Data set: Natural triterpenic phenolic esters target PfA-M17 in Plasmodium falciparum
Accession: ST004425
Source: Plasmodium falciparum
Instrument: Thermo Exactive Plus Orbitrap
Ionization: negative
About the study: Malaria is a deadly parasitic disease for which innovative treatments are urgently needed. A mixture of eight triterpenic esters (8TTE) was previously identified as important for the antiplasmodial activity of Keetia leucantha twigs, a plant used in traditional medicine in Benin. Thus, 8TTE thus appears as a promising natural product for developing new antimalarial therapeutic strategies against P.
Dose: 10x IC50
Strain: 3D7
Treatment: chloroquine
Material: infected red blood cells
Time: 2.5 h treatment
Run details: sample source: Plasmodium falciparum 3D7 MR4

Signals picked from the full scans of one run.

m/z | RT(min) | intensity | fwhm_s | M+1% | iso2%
262.121 | 15.39 | 6.3e5 | 9 | 13 | 32
199.968 | 15.39 | 5.1e5 | 6 | - | -
226.144 | 15.40 | 3.1e6 | 10 | 14 | -
286.165 | 15.40 | 1.6e6 | 11 | 16 | -
744.082 | 15.40 | 1.3e6 | 5 | 22 | -
371.537 | 15.40 | 8.5e5 | 6 | 28 | -
228.160 | 15.41 | 1.3e6 | 11 | - | -
989.954 | 15.42 | 7.4e5 | 4 | 28 | -
306.191 | 15.44 | 3.2e6 | 10 | 16 | -
126.500 | 15.44 | 4.8e5 | 3 | - | -
238.071 | 15.45 | 5.7e5 | 6 | 16 | -
376.079 | 15.45 | 4.9e5 | 5 | 28 | -
252.992 | 15.46 | 6.3e5 | 5 | 23 | -
174.113 | 15.47 | 2.7e6 | 3 | - | -
847.466 | 15.47 | 6.9e5 | 6 | 17 | -
171.066 | 15.47 | 1.3e6 | 6 | 10 | -
238.891 | 15.47 | 8.2e5 | 4 | - | -
506.068 | 15.48 | 4.4e5 | 3 | - | -
200.092 | 15.49 | 1.2e6 | 3 | 10 | -
184.097 | 15.49 | 4.4e5 | 4 | - | -
274.165 | 15.50 | 2.8e6 | 9 | - | -
289.165 | 15.50 | 2.4e6 | 8 | 15 | -
158.118 | 15.50 | 1.4e6 | 9 | - | -
366.927 | 15.50 | 8.0e5 | 6 | - | -
266.134 | 15.50 | 6.2e5 | 17 | 15 | -
401.015 | 15.50 | 5.7e5 | 6 | 12 | -
527.969 | 15.53 | 1.5e6 | 11 | 12 | 4
883.159 | 15.53 | 4.9e5 | 10 | - | -
430.120 | 15.53 | 4.3e5 | 9 | 16 | -
415.353 | 15.54 | 1.9e6 | 23 | 26 | 3
411.395 | 15.55 | 5.0e5 | 9 | 27 | -
404.265 | 15.58 | 1.5e6 | 13 | 23 | 3
386.254 | 15.58 | 5.7e5 | 7 | 21 | -
528.236 | 15.60 | 2.1e6 | 6 | 53 | -
428.131 | 15.61 | 1.4e6 | 7 | 36 | -
391.309 | 15.61 | 8.1e5 | 10 | - | -
321.194 | 15.62 | 6.8e5 | 13 | 15 | 32
288.145 | 15.64 | 7.6e5 | 7 | 14 | -
254.067 | 15.66 | 7.8e5 | 5 | 13 | -
298.238 | 15.67 | 3.2e6 | 9 | 19 | 2
